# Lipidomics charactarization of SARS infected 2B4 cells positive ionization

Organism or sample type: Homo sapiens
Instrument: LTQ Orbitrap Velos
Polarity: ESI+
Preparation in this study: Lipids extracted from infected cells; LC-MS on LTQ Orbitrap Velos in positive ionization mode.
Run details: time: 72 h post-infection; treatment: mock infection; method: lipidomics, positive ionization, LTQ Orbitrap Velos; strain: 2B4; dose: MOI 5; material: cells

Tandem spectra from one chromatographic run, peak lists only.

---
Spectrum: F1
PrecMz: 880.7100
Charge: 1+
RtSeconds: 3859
ms2:
  - [184.0359, 171]
  - [535.5327, 285]
  - [579.6164, 64]
  - [607.6422, 61]
  - [621.5580, 76]
  - [635.6763, 31]
  - [793.5660, 33]
  - [821.6939, 999]
  - [822.7896, 44]
  - [863.8439, 107]

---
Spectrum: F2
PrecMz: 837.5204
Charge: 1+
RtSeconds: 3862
ms2:
  - [339.9529, 111]
  - [445.4712, 496]
  - [463.4814, 999]
  - [778.6404, 35]
  - [820.5377, 105]

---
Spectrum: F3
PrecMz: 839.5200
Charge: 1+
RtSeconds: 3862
ms2:
  - [445.4432, 590]
  - [446.4975, 280]
  - [447.5444, 442]
  - [463.4770, 856]
  - [464.4847, 602]
  - [465.4990, 999]
  - [654.5903, 493]
  - [779.6204, 212]
  - [780.7225, 267]
  - [822.5763, 310]

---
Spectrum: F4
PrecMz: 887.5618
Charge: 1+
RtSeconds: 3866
ms2:
  - [184.0731, 434]
  - [185.0770, 104]
  - [186.0777, 56]
  - [265.0069, 39]
  - [283.0186, 999]
  - [605.5480, 160]
  - [627.5334, 40]

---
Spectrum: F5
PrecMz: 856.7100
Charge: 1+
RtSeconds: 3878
ms2:
  - [184.0177, 999]
  - [509.5532, 40]
  - [535.5375, 45]
  - [715.7638, 47]
  - [769.6042, 99]
  - [796.7195, 81]
  - [797.6630, 51]
  - [821.6785, 47]
  - [838.8746, 40]
  - [839.7642, 125]

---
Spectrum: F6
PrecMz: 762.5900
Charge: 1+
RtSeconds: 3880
ms2:
  - [184.0137, 999]
  - [184.9989, 258]
  - [186.0056, 123]
  - [577.5548, 517]
  - [621.6896, 51]

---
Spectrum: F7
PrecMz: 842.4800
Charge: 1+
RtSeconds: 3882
ms2:
  - [183.9973, 336]
  - [392.2829, 338]
  - [476.3876, 167]
  - [523.4954, 999]
  - [569.4650, 216]
  - [577.5887, 222]
  - [597.4927, 211]
  - [657.6089, 170]
  - [824.7571, 201]
  - [825.7296, 562]

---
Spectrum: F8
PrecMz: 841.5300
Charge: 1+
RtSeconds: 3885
ms2:
  - [184.0105, 536]
  - [446.5015, 274]
  - [447.4744, 479]
  - [464.4813, 501]
  - [465.4892, 742]
  - [466.4736, 222]
  - [656.6240, 999]
  - [781.6817, 502]
  - [782.6345, 247]
  - [823.7119, 378]

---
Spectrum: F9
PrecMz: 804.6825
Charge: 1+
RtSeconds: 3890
ms2:
  - [184.0042, 999]
  - [522.5613, 103]
  - [533.5132, 55]
  - [547.4343, 34]
  - [549.5215, 54]
  - [577.6118, 34]
  - [605.5867, 308]
  - [619.5889, 69]
  - [745.5287, 53]
  - [786.7928, 110]

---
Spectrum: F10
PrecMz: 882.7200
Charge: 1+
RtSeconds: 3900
ms2:
  - [184.0089, 272]
  - [535.5115, 349]
  - [561.5281, 293]
  - [597.4714, 179]
  - [611.5272, 165]
  - [622.5426, 160]
  - [623.5396, 194]
  - [637.5908, 167]
  - [823.7838, 518]
  - [865.7990, 999]

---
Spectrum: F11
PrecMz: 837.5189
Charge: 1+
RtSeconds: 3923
ms2:
  - [339.9878, 109]
  - [445.4774, 550]
  - [463.4842, 999]
  - [464.1036, 40]
  - [565.5396, 50]
  - [651.6689, 42]
  - [652.5788, 277]
  - [777.6133, 49]
  - [778.6582, 149]
  - [820.5679, 103]

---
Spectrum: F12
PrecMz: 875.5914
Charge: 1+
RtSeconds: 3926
ms2:
  - [322.0116, 124]
  - [501.5656, 760]
  - [519.5627, 999]
  - [546.4677, 68]
  - [576.5562, 65]
  - [618.4969, 127]
  - [646.6047, 97]
  - [647.6669, 72]
  - [690.8217, 82]
  - [858.7784, 115]

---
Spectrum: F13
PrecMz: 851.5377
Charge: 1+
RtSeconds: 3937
ms2:
  - [459.5186, 602]
  - [477.4982, 999]
  - [550.5394, 204]
  - [551.5388, 579]
  - [552.5674, 259]
  - [577.5512, 645]
  - [578.5499, 457]
  - [579.5851, 239]
  - [833.8970, 235]
  - [834.6841, 217]

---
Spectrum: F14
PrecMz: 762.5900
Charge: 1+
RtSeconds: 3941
ms2:
  - [184.0261, 999]
  - [185.0102, 252]
  - [186.0035, 86]
  - [577.5520, 518]
  - [621.6071, 54]

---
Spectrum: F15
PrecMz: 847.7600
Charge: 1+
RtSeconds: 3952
ms2:
  - [547.5245, 495]
  - [548.5197, 581]
  - [575.5687, 722]
  - [576.5424, 999]
  - [577.5595, 35]
  - [578.5443, 36]
  - [603.5884, 40]
  - [604.5831, 60]
  - [829.8264, 115]
  - [830.7828, 280]

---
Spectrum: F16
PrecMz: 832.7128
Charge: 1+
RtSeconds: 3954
ms2:
  - [184.0168, 999]
  - [533.4697, 85]
  - [535.4809, 68]
  - [547.4970, 71]
  - [559.4841, 108]
  - [561.5932, 165]
  - [563.5300, 60]
  - [575.5334, 113]
  - [577.5135, 106]
  - [815.7623, 154]

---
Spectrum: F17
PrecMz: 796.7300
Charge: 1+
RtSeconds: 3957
ms2:
  - [495.4805, 207]
  - [496.5086, 558]
  - [497.5030, 522]
  - [522.5223, 302]
  - [523.5272, 458]
  - [525.5420, 217]
  - [550.5651, 716]
  - [551.5506, 999]
  - [579.5914, 240]
  - [779.7748, 220]

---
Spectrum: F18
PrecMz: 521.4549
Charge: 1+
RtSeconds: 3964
ms2:
  - [123.0566, 175]
  - [135.0475, 193]
  - [183.1032, 233]
  - [211.1335, 654]
  - [219.1540, 322]
  - [237.1740, 999]
  - [265.2087, 533]
  - [285.2148, 537]
  - [447.4265, 151]
  - [503.5031, 156]

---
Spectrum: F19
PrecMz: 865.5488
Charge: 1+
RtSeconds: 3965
ms2:
  - [340.0062, 104]
  - [473.5580, 603]
  - [491.5474, 999]
  - [806.7186, 37]
  - [848.4043, 123]

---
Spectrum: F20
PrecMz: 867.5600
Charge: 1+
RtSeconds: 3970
ms2:
  - [339.9846, 123]
  - [473.5127, 542]
  - [474.5401, 298]
  - [475.5391, 634]
  - [491.5418, 806]
  - [492.5412, 591]
  - [493.5342, 999]
  - [782.6194, 176]
  - [808.7447, 133]
  - [850.5112, 257]

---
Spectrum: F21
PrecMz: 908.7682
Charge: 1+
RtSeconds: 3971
ms2:
  - [95.0856, 70]
  - [121.1012, 33]
  - [184.0732, 999]
  - [283.0196, 109]
  - [286.9902, 54]
  - [432.8022, 31]
  - [563.5030, 167]

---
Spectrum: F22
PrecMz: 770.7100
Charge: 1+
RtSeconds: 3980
ms2:
  - [184.0278, 102]
  - [495.4707, 167]
  - [496.4707, 523]
  - [497.4736, 578]
  - [523.5134, 214]
  - [524.5182, 780]
  - [525.5124, 999]
  - [552.5276, 116]
  - [553.5228, 168]
  - [629.5759, 78]

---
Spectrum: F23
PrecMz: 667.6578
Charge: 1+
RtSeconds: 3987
ms2:
  - [283.2858, 195]
  - [309.3135, 138]
  - [311.3543, 145]
  - [313.3535, 106]
  - [543.5914, 265]
  - [544.6135, 104]
  - [611.4777, 105]
  - [649.6288, 999]
  - [650.5955, 147]
  - [659.1107, 166]

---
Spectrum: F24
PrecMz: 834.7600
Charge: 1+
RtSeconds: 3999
ms2:
  - [184.0482, 69]
  - [521.5037, 82]
  - [535.5295, 999]
  - [549.5386, 801]
  - [561.5585, 202]
  - [563.5573, 567]
  - [575.5493, 239]
  - [589.5700, 594]
  - [603.5971, 75]
  - [817.7814, 278]

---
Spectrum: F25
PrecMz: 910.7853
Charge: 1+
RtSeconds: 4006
ms2:
  - [109.1008, 42]
  - [159.1179, 44]
  - [184.0731, 500]
  - [265.0096, 42]
  - [283.0186, 999]
  - [284.0215, 172]
  - [286.9897, 70]
  - [341.3035, 48]
  - [628.5397, 52]
  - [650.5187, 134]

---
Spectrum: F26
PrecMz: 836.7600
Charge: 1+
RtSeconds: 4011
ms2:
  - [536.4982, 546]
  - [537.5214, 601]
  - [550.5435, 579]
  - [551.5909, 594]
  - [563.5266, 546]
  - [564.5320, 495]
  - [565.5226, 712]
  - [591.5525, 359]
  - [651.5812, 999]
  - [819.7762, 461]

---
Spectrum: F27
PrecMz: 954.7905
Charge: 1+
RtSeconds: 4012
ms2:
  - [210.8291, 244]
  - [264.2673, 260]
  - [359.0573, 222]
  - [477.1310, 228]
  - [604.5342, 552]
  - [649.5216, 233]
  - [671.5043, 482]
  - [672.5058, 999]
  - [689.2324, 236]
  - [713.7589, 225]

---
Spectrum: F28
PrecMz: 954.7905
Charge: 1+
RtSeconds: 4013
ms2:
  - [351.2190, 67]
  - [609.5505, 895]
  - [625.5455, 275]
  - [626.5787, 468]
  - [650.5853, 74]
  - [671.6141, 384]
  - [672.5675, 999]
  - [697.5852, 529]
  - [936.8465, 78]
  - [937.8887, 399]

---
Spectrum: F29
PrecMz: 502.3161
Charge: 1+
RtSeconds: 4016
ms2:
  - [264.1931, 48]
  - [361.2694, 244]
  - [415.2767, 106]
  - [484.3909, 47]
  - [485.3452, 999]
  - [493.7473, 48]

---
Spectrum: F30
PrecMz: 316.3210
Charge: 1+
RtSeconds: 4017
ms2:
  - [70.0404, 9]
  - [106.0838, 138]
  - [149.1576, 11]
  - [258.3021, 16]
  - [270.2455, 48]
  - [271.2366, 26]
  - [297.2813, 11]
  - [298.3025, 104]
  - [299.2392, 10]
  - [316.3248, 999]

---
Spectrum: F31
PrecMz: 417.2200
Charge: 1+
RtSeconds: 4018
ms2:
  - [119.0855, 999]
  - [120.0889, 630]
  - [121.0921, 159]

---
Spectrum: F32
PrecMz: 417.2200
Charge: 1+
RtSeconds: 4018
ms2:
  - [119.0365, 999]
  - [120.0138, 695]
  - [121.0104, 195]
  - [126.9546, 64]
  - [132.9909, 46]
  - [278.1006, 44]
  - [279.0562, 69]
  - [295.0750, 52]
  - [296.0831, 176]
  - [297.0650, 257]

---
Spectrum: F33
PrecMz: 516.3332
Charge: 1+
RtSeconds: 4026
ms2:
  - [327.3231, 227]
  - [355.2950, 424]
  - [404.2727, 155]
  - [431.1107, 143]
  - [459.3384, 162]
  - [460.3294, 839]
  - [497.7389, 157]
  - [498.3962, 615]
  - [499.3633, 999]
  - [507.4874, 117]

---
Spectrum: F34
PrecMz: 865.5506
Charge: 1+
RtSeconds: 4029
ms2:
  - [339.9820, 97]
  - [473.5148, 581]
  - [491.5319, 999]
  - [583.4958, 105]
  - [585.5933, 83]
  - [597.5465, 75]
  - [609.5233, 69]
  - [806.6945, 113]
  - [847.7614, 100]
  - [848.5551, 141]

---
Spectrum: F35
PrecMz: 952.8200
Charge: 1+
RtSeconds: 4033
ms2:
  - [603.5646, 78]
  - [604.5807, 238]
  - [605.5872, 238]
  - [651.5920, 89]
  - [652.5874, 337]
  - [653.5960, 435]
  - [917.8221, 55]
  - [935.8640, 999]

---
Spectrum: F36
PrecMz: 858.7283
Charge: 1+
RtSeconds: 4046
ms2:
  - [183.9906, 979]
  - [282.9597, 72]
  - [501.5163, 81]
  - [575.5406, 999]
  - [576.5357, 695]
  - [601.5464, 87]
  - [603.5618, 640]
  - [604.5533, 423]
  - [839.7988, 210]
  - [840.8038, 240]

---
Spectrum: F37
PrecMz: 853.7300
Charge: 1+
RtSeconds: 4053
ms2:
  - [549.5144, 116]
  - [571.4851, 999]
  - [572.4844, 304]
  - [577.5621, 78]
  - [597.5247, 420]
  - [598.5140, 133]
  - [599.5187, 497]
  - [600.5308, 159]
  - [625.5442, 259]
  - [626.5453, 99]

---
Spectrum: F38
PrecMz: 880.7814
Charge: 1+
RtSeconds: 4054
ms2:
  - [535.5583, 590]
  - [575.5502, 87]
  - [597.5450, 999]
  - [598.5427, 672]
  - [599.5383, 108]
  - [623.5755, 159]
  - [625.5925, 433]
  - [626.5798, 329]
  - [821.7187, 98]
  - [863.7684, 307]

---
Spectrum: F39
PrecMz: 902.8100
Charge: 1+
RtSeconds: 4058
ms2:
  - [578.5717, 54]
  - [579.5804, 61]
  - [601.5724, 221]
  - [602.5667, 755]
  - [603.5740, 962]
  - [604.5975, 284]
  - [605.5930, 319]
  - [629.6007, 34]
  - [867.8215, 126]
  - [885.8660, 999]

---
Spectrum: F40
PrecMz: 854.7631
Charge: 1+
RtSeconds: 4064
ms2:
  - [509.5516, 633]
  - [510.5459, 999]
  - [571.5215, 204]
  - [572.5308, 392]
  - [597.5606, 250]
  - [598.5524, 544]
  - [599.5551, 242]
  - [600.5634, 343]
  - [610.5894, 175]
  - [838.8071, 547]

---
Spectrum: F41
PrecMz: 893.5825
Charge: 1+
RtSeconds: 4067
ms2:
  - [339.9861, 104]
  - [501.5851, 732]
  - [519.5562, 999]
  - [876.6328, 76]

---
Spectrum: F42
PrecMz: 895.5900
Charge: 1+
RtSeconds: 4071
ms2:
  - [340.0002, 99]
  - [501.5396, 519]
  - [502.5665, 339]
  - [503.5479, 721]
  - [519.5439, 663]
  - [520.5403, 535]
  - [521.5554, 999]
  - [612.5754, 119]
  - [613.6189, 109]
  - [878.7317, 183]

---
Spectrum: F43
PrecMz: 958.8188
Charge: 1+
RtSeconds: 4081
ms2:
  - [287.0135, 75]
  - [611.6400, 326]
  - [613.6873, 104]
  - [625.5785, 82]
  - [626.6317, 139]
  - [675.5812, 172]
  - [676.5731, 333]
  - [699.6553, 84]
  - [822.6773, 64]
  - [941.8517, 999]

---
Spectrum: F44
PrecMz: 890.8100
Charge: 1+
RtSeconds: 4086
ms2:
  - [577.5587, 74]
  - [589.5819, 252]
  - [590.5781, 865]
  - [591.5645, 999]
  - [603.5952, 111]
  - [604.5937, 406]
  - [605.6083, 467]
  - [618.6197, 60]
  - [619.6010, 81]
  - [873.8499, 452]

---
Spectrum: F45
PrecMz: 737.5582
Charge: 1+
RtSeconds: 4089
ms2:
  - [184.1174, 163]
  - [263.2396, 711]
  - [475.3582, 284]
  - [591.7496, 87]
  - [601.5153, 191]
  - [613.6467, 172]
  - [681.8079, 92]
  - [718.9259, 168]
  - [719.8809, 999]
  - [720.6291, 126]

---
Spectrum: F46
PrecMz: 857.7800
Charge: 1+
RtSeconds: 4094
ms2:
  - [184.0179, 47]
  - [509.5441, 332]
  - [510.5624, 473]
  - [598.5330, 75]
  - [600.5673, 48]
  - [601.5720, 85]
  - [611.5897, 93]
  - [612.5966, 251]
  - [839.9324, 73]
  - [840.8317, 999]

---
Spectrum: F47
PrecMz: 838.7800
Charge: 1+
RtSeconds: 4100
ms2:
  - [537.5217, 221]
  - [538.5227, 536]
  - [539.5280, 490]
  - [552.5449, 257]
  - [553.5543, 263]
  - [563.5544, 237]
  - [564.5385, 842]
  - [565.5428, 999]
  - [578.5596, 394]
  - [579.5532, 492]

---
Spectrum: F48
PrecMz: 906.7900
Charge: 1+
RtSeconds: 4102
ms2:
  - [184.0729, 999]
  - [243.8879, 93]
  - [262.9359, 92]
  - [311.2933, 115]
  - [423.3090, 91]
  - [466.5107, 109]
  - [533.4561, 112]
  - [631.7327, 112]
  - [650.5255, 244]
  - [684.6154, 111]

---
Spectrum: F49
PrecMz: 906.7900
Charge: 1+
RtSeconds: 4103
ms2:
  - [600.6116, 182]
  - [605.6999, 164]
  - [606.6777, 149]
  - [607.6611, 151]
  - [623.6083, 336]
  - [624.5635, 203]
  - [649.5615, 999]
  - [650.6485, 488]
  - [847.7241, 157]
  - [889.8663, 212]

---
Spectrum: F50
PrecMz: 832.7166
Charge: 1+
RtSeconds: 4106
ms2:
  - [184.0413, 999]
  - [533.5579, 51]
  - [535.5820, 149]
  - [547.5886, 41]
  - [559.5887, 49]
  - [561.5620, 297]
  - [575.5140, 45]
  - [587.6230, 138]
  - [706.6400, 63]
  - [815.8240, 354]

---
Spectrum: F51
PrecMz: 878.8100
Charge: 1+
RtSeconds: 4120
ms2:
  - [550.5485, 32]
  - [577.6238, 309]
  - [578.5999, 999]
  - [579.5348, 979]
  - [580.2097, 52]
  - [603.5894, 100]
  - [604.5900, 373]
  - [605.5750, 447]
  - [861.8558, 277]

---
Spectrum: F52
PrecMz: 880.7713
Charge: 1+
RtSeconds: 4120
ms2:
  - [579.5895, 253]
  - [580.5793, 326]
  - [581.5947, 194]
  - [595.5242, 97]
  - [599.5569, 614]
  - [606.5988, 138]
  - [607.5836, 108]
  - [623.5538, 999]
  - [625.5707, 285]
  - [863.8583, 158]

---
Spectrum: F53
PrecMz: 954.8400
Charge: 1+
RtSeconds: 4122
ms2:
  - [605.6858, 69]
  - [606.5879, 188]
  - [607.5767, 191]
  - [627.5792, 41]
  - [652.5923, 125]
  - [653.5961, 222]
  - [654.6179, 129]
  - [655.6239, 191]
  - [919.8413, 42]
  - [937.8432, 999]

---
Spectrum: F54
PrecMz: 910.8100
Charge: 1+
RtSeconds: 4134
ms2:
  - [283.0502, 235]
  - [564.6730, 215]
  - [580.6829, 209]
  - [626.5952, 583]
  - [627.5839, 554]
  - [628.5791, 456]
  - [650.5787, 999]
  - [654.6196, 342]
  - [892.8775, 377]
  - [893.9033, 359]

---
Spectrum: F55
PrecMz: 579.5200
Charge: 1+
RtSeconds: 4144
ms2:
  - [239.1916, 591]
  - [240.1874, 483]
  - [247.2006, 212]
  - [248.1966, 241]
  - [265.2240, 846]
  - [266.2228, 999]
  - [267.2100, 363]
  - [314.2708, 140]
  - [321.2605, 141]
  - [322.2650, 219]

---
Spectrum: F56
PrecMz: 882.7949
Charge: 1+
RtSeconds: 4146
ms2:
  - [537.5745, 999]
  - [577.5923, 84]
  - [597.5335, 60]
  - [599.5435, 878]
  - [600.5482, 530]
  - [609.5592, 151]
  - [625.5720, 617]
  - [626.5683, 245]
  - [627.5698, 62]
  - [865.8293, 462]

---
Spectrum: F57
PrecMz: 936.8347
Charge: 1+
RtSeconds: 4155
ms2:
  - [589.5869, 283]
  - [591.6562, 111]
  - [637.6365, 146]
  - [651.6719, 62]
  - [652.6038, 129]
  - [653.7026, 82]
  - [654.6474, 102]
  - [676.5983, 121]
  - [918.8357, 57]
  - [919.9085, 999]

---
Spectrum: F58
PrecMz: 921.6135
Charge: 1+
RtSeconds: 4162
ms2:
  - [339.9280, 129]
  - [529.5802, 799]
  - [547.5784, 999]
  - [590.6788, 45]
  - [625.6075, 176]
  - [638.6041, 39]
  - [639.5607, 291]
  - [904.4329, 139]

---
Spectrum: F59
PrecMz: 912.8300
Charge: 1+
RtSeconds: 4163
ms2:
  - [283.0628, 184]
  - [564.6426, 135]
  - [565.6476, 136]
  - [606.5858, 139]
  - [627.5516, 472]
  - [628.5898, 999]
  - [630.5779, 299]
  - [652.5857, 632]
  - [894.8313, 770]
  - [895.8388, 852]

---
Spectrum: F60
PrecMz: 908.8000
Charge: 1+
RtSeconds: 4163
ms2:
  - [563.6020, 257]
  - [623.6452, 286]
  - [624.5688, 401]
  - [625.5770, 440]
  - [626.5764, 999]
  - [628.6760, 233]
  - [648.5891, 295]
  - [651.6744, 164]
  - [652.6698, 290]
  - [891.8215, 313]

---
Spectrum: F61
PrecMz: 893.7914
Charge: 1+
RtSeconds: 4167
ms2:
  - [313.2690, 154]
  - [563.5979, 999]
  - [593.5869, 85]
  - [594.6246, 52]
  - [611.5930, 452]
  - [637.6257, 71]
  - [651.6029, 250]
  - [653.5932, 152]
  - [875.8616, 85]
  - [876.8680, 40]

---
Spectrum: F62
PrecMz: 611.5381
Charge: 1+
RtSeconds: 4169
ms2:
  - [155.0723, 132]
  - [225.1647, 262]
  - [263.2258, 175]
  - [281.2106, 768]
  - [295.2041, 999]
  - [313.2081, 193]
  - [355.0719, 181]
  - [356.0364, 217]
  - [369.2591, 723]
  - [371.2489, 362]

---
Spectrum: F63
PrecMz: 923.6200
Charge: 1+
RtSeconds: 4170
ms2:
  - [529.5925, 352]
  - [530.5762, 293]
  - [531.5717, 756]
  - [547.6138, 513]
  - [548.5948, 391]
  - [549.5753, 999]
  - [578.5844, 298]
  - [640.6199, 429]
  - [641.5629, 268]
  - [906.6401, 312]

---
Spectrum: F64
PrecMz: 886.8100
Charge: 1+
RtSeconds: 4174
ms2:
  - [134.9000, 30]
  - [184.0730, 999]
  - [283.0184, 228]
  - [289.2516, 47]
  - [331.8680, 30]
  - [506.4461, 34]
  - [572.9756, 33]
  - [604.5392, 42]
  - [791.5314, 30]

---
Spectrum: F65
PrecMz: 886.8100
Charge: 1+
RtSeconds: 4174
ms2:
  - [537.5407, 95]
  - [538.5637, 249]
  - [539.5674, 212]
  - [612.5884, 91]
  - [613.5942, 128]
  - [626.5835, 55]
  - [627.5941, 62]
  - [629.5859, 43]
  - [868.8649, 56]
  - [869.8369, 999]

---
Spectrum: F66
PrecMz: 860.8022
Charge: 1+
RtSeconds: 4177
ms2:
  - [184.0731, 999]
  - [185.0765, 178]
  - [186.0769, 45]
  - [236.0281, 61]
  - [283.0185, 200]
  - [412.3211, 33]
  - [471.6526, 32]
  - [634.5745, 32]
  - [665.8668, 35]
  - [843.1813, 39]

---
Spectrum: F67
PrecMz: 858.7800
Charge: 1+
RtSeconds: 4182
ms2:
  - [184.0004, 328]
  - [283.0302, 64]
  - [537.5526, 999]
  - [573.5628, 54]
  - [575.6078, 54]
  - [577.5762, 35]
  - [585.5544, 229]
  - [599.6428, 86]
  - [601.5453, 435]
  - [841.8193, 587]

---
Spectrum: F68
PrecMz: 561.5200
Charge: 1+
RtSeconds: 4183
ms2:
  - [121.0279, 116]
  - [123.1540, 92]
  - [135.0693, 151]
  - [149.1812, 168]
  - [163.0912, 124]
  - [219.1813, 98]
  - [289.2773, 460]
  - [295.2329, 111]
  - [307.2863, 999]
  - [543.5711, 115]

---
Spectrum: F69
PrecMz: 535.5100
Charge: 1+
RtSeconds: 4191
ms2:
  - [121.0911, 160]
  - [123.1311, 200]
  - [135.0342, 220]
  - [149.1054, 136]
  - [219.2198, 161]
  - [225.1759, 183]
  - [281.2057, 430]
  - [289.2523, 601]
  - [295.3010, 176]
  - [307.2748, 999]

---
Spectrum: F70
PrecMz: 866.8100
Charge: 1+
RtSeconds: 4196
ms2:
  - [564.5624, 309]
  - [565.5587, 520]
  - [566.5615, 747]
  - [567.5717, 778]
  - [578.5690, 609]
  - [579.5762, 768]
  - [581.5969, 229]
  - [592.5930, 819]
  - [593.5851, 999]
  - [849.8376, 247]

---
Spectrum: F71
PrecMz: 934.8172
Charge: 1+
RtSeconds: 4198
ms2:
  - [605.5773, 472]
  - [606.5977, 595]
  - [607.6973, 313]
  - [633.6386, 609]
  - [634.6185, 999]
  - [635.6196, 681]
  - [649.5548, 851]
  - [650.6278, 364]
  - [653.6776, 495]
  - [917.9991, 672]

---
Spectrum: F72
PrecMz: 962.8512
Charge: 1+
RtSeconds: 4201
ms2:
  - [617.6472, 936]
  - [625.5795, 65]
  - [651.6122, 87]
  - [653.6329, 90]
  - [679.6528, 227]
  - [680.6599, 260]
  - [927.9308, 67]
  - [945.2117, 91]
  - [946.0025, 936]
  - [962.8602, 999]

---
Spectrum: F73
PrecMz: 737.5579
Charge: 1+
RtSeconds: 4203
ms2:
  - [184.0683, 279]
  - [185.1642, 181]
  - [263.2781, 999]
  - [301.2790, 182]
  - [475.3757, 243]
  - [591.6545, 219]
  - [601.6377, 271]
  - [613.6941, 155]
  - [719.6148, 584]
  - [720.5098, 199]

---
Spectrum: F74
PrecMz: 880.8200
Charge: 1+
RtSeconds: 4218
ms2:
  - [552.5640, 230]
  - [553.5569, 206]
  - [577.6085, 182]
  - [578.5963, 635]
  - [579.5968, 802]
  - [580.5911, 461]
  - [581.5886, 482]
  - [605.6221, 196]
  - [606.6248, 775]
  - [607.6113, 999]

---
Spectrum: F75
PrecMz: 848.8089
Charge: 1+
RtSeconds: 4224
ms2:
  - [520.1083, 37]
  - [549.5319, 999]
  - [551.5420, 116]
  - [563.5688, 508]
  - [575.5608, 754]
  - [577.5607, 556]
  - [589.5661, 112]
  - [603.5965, 163]
  - [830.5708, 95]
  - [831.7942, 537]

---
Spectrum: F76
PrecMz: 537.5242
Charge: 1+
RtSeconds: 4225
ms2:
  - [155.1777, 241]
  - [225.1741, 477]
  - [263.2519, 301]
  - [281.2001, 999]
  - [297.2585, 329]
  - [504.2063, 244]
  - [519.4712, 295]
  - [520.1943, 892]
  - [521.1976, 275]
  - [537.5301, 468]

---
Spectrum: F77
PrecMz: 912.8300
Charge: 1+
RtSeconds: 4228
ms2:
  - [565.5911, 144]
  - [566.9485, 139]
  - [567.7386, 250]
  - [627.8981, 176]
  - [628.6418, 242]
  - [630.6371, 263]
  - [651.7194, 141]
  - [652.6009, 492]
  - [894.9817, 214]
  - [895.9512, 999]

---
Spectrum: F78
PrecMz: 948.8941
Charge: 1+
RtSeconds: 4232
ms2:
  - [617.7465, 382]
  - [618.6285, 999]
  - [649.8000, 178]
  - [653.6880, 236]
  - [665.6962, 318]
  - [666.6453, 500]
  - [667.6110, 225]
  - [930.9278, 259]
  - [931.8911, 284]
  - [948.8867, 980]

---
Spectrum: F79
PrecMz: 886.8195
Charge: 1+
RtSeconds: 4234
ms2:
  - [99.0176, 46]
  - [136.9821, 47]
  - [184.0733, 999]
  - [225.9905, 48]
  - [265.2654, 54]
  - [283.0186, 318]
  - [419.2164, 48]
  - [653.9459, 56]
  - [727.6249, 51]
  - [806.6583, 52]

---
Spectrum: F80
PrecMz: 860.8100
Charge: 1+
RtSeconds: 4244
ms2:
  - [184.0732, 999]
  - [185.0766, 135]
  - [206.9166, 42]
  - [236.0291, 69]
  - [276.2098, 47]
  - [283.0182, 231]
  - [385.3083, 41]
  - [496.0930, 46]
  - [788.2990, 42]
  - [817.1305, 51]

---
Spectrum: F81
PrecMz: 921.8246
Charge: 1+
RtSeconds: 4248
ms2:
  - [313.2604, 137]
  - [369.3162, 49]
  - [591.6479, 999]
  - [611.5982, 57]
  - [621.6892, 31]
  - [639.6512, 413]
  - [651.6140, 252]
  - [653.6328, 143]
  - [679.7298, 31]
  - [903.9155, 72]

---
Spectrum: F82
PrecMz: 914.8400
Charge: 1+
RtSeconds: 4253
ms2:
  - [587.5851, 188]
  - [630.6987, 151]
  - [631.6855, 187]
  - [632.6476, 128]
  - [654.5944, 192]
  - [658.7382, 148]
  - [659.6503, 158]
  - [896.8884, 362]
  - [897.8721, 999]
  - [914.8363, 879]

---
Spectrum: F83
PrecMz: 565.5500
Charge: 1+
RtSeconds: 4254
ms2:
  - [169.1362, 317]
  - [225.1791, 349]
  - [239.1884, 238]
  - [253.2604, 391]
  - [281.2394, 674]
  - [291.2729, 345]
  - [297.2357, 274]
  - [308.3073, 452]
  - [309.3083, 999]
  - [565.5544, 705]

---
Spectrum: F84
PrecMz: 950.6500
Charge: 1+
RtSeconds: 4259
ms2:
  - [557.6890, 135]
  - [558.6730, 975]
  - [575.7700, 208]
  - [576.6704, 999]
  - [605.6923, 379]
  - [651.7056, 166]
  - [667.6368, 168]
  - [668.5840, 142]
  - [933.1458, 126]
  - [933.9821, 566]

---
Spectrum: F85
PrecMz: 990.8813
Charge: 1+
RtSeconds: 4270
ms2:
  - [645.7006, 999]
  - [649.6788, 45]
  - [691.7200, 140]
  - [707.6843, 88]
  - [708.6504, 55]
  - [973.4316, 92]
  - [974.0595, 697]

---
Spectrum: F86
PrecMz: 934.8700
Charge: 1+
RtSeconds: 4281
ms2:
  - [578.5759, 434]
  - [579.5716, 368]
  - [606.6117, 583]
  - [607.5997, 707]
  - [632.6449, 466]
  - [633.6362, 804]
  - [634.6274, 860]
  - [635.6348, 999]
  - [661.6912, 441]
  - [917.9114, 639]

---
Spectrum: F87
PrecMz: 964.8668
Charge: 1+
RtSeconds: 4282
ms2:
  - [598.6034, 90]
  - [619.6358, 999]
  - [625.5701, 96]
  - [626.5684, 179]
  - [654.6147, 103]
  - [660.6333, 68]
  - [679.7599, 90]
  - [681.6140, 144]
  - [682.6486, 339]
  - [948.0093, 486]

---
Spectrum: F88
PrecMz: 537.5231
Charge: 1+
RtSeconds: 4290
ms2:
  - [141.1216, 193]
  - [155.1372, 298]
  - [169.2175, 176]
  - [225.2605, 470]
  - [239.2980, 139]
  - [263.3264, 260]
  - [281.2242, 999]
  - [297.3268, 320]
  - [504.2467, 170]
  - [520.0502, 529]

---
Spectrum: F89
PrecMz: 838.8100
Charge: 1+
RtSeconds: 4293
ms2:
  - [537.4940, 171]
  - [538.6553, 155]
  - [539.6266, 152]
  - [551.5482, 313]
  - [564.5783, 404]
  - [565.5546, 999]
  - [567.5933, 108]
  - [579.5837, 162]
  - [653.5717, 448]
  - [821.8297, 204]

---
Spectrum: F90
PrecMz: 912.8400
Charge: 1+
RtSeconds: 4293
ms2:
  - [149.9771, 170]
  - [184.0730, 975]
  - [283.0186, 999]
  - [284.0221, 189]
  - [606.5504, 299]
  - [627.5243, 248]
  - [628.5378, 281]
  - [630.5538, 314]
  - [656.5580, 205]
  - [714.4191, 176]

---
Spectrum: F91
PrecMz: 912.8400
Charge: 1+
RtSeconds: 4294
ms2:
  - [282.9969, 177]
  - [574.5444, 155]
  - [601.6293, 195]
  - [602.6342, 307]
  - [627.5776, 447]
  - [628.5906, 999]
  - [630.6188, 430]
  - [652.6273, 450]
  - [655.6818, 348]
  - [656.6288, 839]

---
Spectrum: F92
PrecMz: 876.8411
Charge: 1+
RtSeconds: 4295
ms2:
  - [575.6048, 52]
  - [577.5812, 999]
  - [603.5916, 394]
  - [605.6414, 52]
  - [859.8907, 144]

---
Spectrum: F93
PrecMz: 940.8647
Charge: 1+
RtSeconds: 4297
ms2:
  - [591.6417, 281]
  - [594.7570, 172]
  - [595.7113, 86]
  - [641.7042, 155]
  - [655.7143, 106]
  - [656.6929, 117]
  - [658.6979, 120]
  - [923.3731, 275]
  - [923.9988, 999]
  - [940.8748, 677]

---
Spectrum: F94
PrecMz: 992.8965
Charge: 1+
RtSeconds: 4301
ms2:
  - [645.6791, 313]
  - [647.8508, 37]
  - [693.7143, 110]
  - [907.6465, 38]
  - [975.0531, 78]
  - [975.9547, 999]
  - [977.1728, 34]

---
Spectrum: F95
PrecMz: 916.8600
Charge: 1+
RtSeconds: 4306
ms2:
  - [603.5891, 122]
  - [617.6330, 214]
  - [631.6796, 104]
  - [632.6037, 106]
  - [634.6890, 112]
  - [660.9297, 105]
  - [856.6815, 82]
  - [898.9670, 81]
  - [899.9487, 135]
  - [916.8496, 999]

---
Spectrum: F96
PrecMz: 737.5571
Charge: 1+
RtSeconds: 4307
ms2:
  - [184.0826, 165]
  - [263.2402, 999]
  - [265.3068, 148]
  - [591.7706, 151]
  - [601.5413, 254]
  - [602.7065, 174]
  - [613.5698, 183]
  - [681.3451, 188]
  - [719.5973, 905]
  - [720.6636, 120]

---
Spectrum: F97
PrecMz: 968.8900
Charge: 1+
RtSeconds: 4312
ms2:
  - [619.7839, 52]
  - [620.7556, 134]
  - [621.7520, 167]
  - [640.3448, 66]
  - [641.6411, 130]
  - [665.6356, 70]
  - [668.6544, 43]
  - [687.7175, 58]
  - [951.8839, 999]
  - [952.7885, 54]

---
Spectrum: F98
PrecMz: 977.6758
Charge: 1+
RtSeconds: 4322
ms2:
  - [340.0632, 93]
  - [585.6932, 792]
  - [603.6691, 999]
  - [695.6805, 88]
  - [960.8740, 34]

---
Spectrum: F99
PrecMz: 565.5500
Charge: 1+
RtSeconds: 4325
ms2:
  - [141.0995, 283]
  - [169.0900, 253]
  - [183.1813, 221]
  - [239.2343, 580]
  - [253.3163, 999]
  - [281.2888, 613]
  - [291.2850, 405]
  - [297.2021, 253]
  - [547.5438, 371]
  - [548.5084, 254]

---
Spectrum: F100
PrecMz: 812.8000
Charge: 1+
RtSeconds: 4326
ms2:
  - [184.0454, 213]
  - [474.3915, 67]
  - [538.6882, 109]
  - [539.5765, 152]
  - [627.5804, 999]
  - [628.6336, 84]
  - [650.7714, 60]
  - [725.6428, 56]
  - [795.6777, 141]
  - [812.7941, 65]

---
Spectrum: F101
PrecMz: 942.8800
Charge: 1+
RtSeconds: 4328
ms2:
  - [593.6440, 99]
  - [594.8006, 72]
  - [595.7694, 102]
  - [615.6747, 164]
  - [641.7769, 86]
  - [659.6905, 160]
  - [660.7690, 109]
  - [687.7309, 72]
  - [924.8223, 89]
  - [925.8860, 999]

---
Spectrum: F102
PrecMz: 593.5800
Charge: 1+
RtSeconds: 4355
ms2:
  - [141.0859, 337]
  - [155.2024, 351]
  - [169.1111, 392]
  - [183.2083, 394]
  - [253.3032, 330]
  - [308.2526, 330]
  - [309.3568, 999]
  - [310.3242, 519]
  - [337.3243, 386]
  - [584.9298, 448]

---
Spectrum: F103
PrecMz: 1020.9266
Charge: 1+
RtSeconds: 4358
ms2:
  - [651.6284, 46]
  - [663.7521, 68]
  - [673.7232, 337]
  - [675.6833, 46]
  - [719.9287, 48]
  - [721.7395, 206]
  - [1003.0546, 31]
  - [1003.9880, 999]
  - [1004.8460, 40]

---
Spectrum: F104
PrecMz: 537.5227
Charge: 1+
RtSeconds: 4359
ms2:
  - [141.1186, 133]
  - [155.1587, 194]
  - [225.2234, 222]
  - [239.2086, 184]
  - [263.3233, 140]
  - [281.2050, 707]
  - [297.3557, 198]
  - [504.1571, 181]
  - [519.9911, 999]
  - [521.0944, 271]

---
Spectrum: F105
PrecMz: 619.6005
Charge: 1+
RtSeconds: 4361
ms2:
  - [197.2213, 179]
  - [279.3217, 205]
  - [281.3288, 170]
  - [309.3783, 168]
  - [345.3829, 508]
  - [363.3982, 999]
  - [373.4565, 168]
  - [391.4437, 226]
  - [601.6443, 251]
  - [602.4530, 440]

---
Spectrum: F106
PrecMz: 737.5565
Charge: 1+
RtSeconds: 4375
ms2:
  - [184.0923, 466]
  - [263.2863, 999]
  - [315.3785, 173]
  - [473.3472, 200]
  - [475.3893, 422]
  - [601.5917, 288]
  - [613.6529, 196]
  - [663.5486, 319]
  - [719.5708, 655]
  - [720.5836, 373]

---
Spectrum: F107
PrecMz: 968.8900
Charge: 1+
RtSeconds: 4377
ms2:
  - [619.6472, 92]
  - [621.6314, 112]
  - [622.7884, 236]
  - [623.7920, 215]
  - [647.7635, 156]
  - [685.7003, 128]
  - [695.7159, 142]
  - [883.8127, 151]
  - [950.9626, 267]
  - [952.0423, 999]

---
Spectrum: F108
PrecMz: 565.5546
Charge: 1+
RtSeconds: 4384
ms2:
  - [155.0784, 261]
  - [169.1349, 332]
  - [183.1384, 337]
  - [239.2264, 191]
  - [253.2426, 498]
  - [281.2560, 318]
  - [291.2673, 350]
  - [297.2493, 375]
  - [309.2654, 999]
  - [565.5572, 298]

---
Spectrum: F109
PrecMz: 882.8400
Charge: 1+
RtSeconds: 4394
ms2:
  - [553.6346, 31]
  - [579.5927, 273]
  - [580.5861, 921]
  - [581.5919, 999]
  - [607.6421, 53]
  - [608.6369, 229]
  - [609.6240, 297]

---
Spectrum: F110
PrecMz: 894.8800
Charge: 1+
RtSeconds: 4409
ms2:
  - [537.5861, 139]
  - [551.6161, 341]
  - [565.6482, 319]
  - [579.6620, 121]
  - [593.7225, 480]
  - [607.7265, 305]
  - [620.7021, 256]
  - [621.6468, 999]
  - [635.6555, 266]
  - [878.0139, 279]

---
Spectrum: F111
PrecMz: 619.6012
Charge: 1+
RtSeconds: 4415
ms2:
  - [155.1193, 83]
  - [183.2068, 82]
  - [211.1827, 76]
  - [265.2105, 80]
  - [281.2796, 158]
  - [323.2798, 92]
  - [337.3844, 207]
  - [345.3731, 501]
  - [363.4022, 999]
  - [391.4459, 336]

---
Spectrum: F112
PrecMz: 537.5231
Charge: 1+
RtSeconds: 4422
ms2:
  - [225.2855, 582]
  - [239.2237, 232]
  - [263.2973, 295]
  - [281.2422, 999]
  - [297.2979, 374]
  - [504.1899, 364]
  - [519.5637, 488]
  - [520.2477, 974]
  - [521.1805, 284]
  - [537.5308, 293]

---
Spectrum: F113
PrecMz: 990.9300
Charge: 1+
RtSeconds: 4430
ms2:
  - [603.5980, 121]
  - [604.5912, 538]
  - [605.6039, 438]
  - [606.6516, 132]
  - [688.7004, 125]
  - [689.6592, 378]
  - [690.6990, 828]
  - [691.6956, 999]
  - [973.9648, 299]
  - [990.9210, 99]

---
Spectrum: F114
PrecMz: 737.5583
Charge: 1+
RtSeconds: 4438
ms2:
  - [184.0652, 270]
  - [263.2476, 999]
  - [301.1382, 322]
  - [369.3957, 319]
  - [425.4257, 358]
  - [475.3076, 512]
  - [601.6069, 593]
  - [663.6215, 281]
  - [719.6180, 769]
  - [720.6000, 293]

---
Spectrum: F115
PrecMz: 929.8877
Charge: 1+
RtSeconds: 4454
ms2:
  - [321.2374, 54]
  - [577.5411, 170]
  - [647.6755, 687]
  - [673.6758, 999]
  - [674.3174, 40]

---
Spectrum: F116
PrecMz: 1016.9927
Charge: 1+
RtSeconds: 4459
ms2:
  - [577.6522, 114]
  - [605.6132, 999]
  - [631.6829, 207]
  - [633.6722, 480]
  - [661.7557, 281]
  - [689.7167, 557]
  - [715.7395, 811]
  - [717.8032, 388]
  - [743.7714, 380]
  - [1000.0845, 645]

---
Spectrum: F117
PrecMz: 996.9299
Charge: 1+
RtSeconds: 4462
ms2:
  - [611.6929, 52]
  - [649.7872, 349]
  - [650.7311, 37]
  - [667.9382, 40]
  - [723.8321, 133]
  - [912.0486, 50]
  - [970.6961, 38]
  - [978.6176, 72]
  - [979.9225, 999]
  - [996.9299, 167]

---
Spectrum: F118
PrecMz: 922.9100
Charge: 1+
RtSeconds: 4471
ms2:
  - [537.5738, 230]
  - [551.7057, 255]
  - [577.6835, 285]
  - [592.7304, 99]
  - [594.1237, 101]
  - [621.7892, 141]
  - [649.7601, 999]
  - [663.7926, 361]
  - [677.8701, 131]
  - [905.7076, 168]
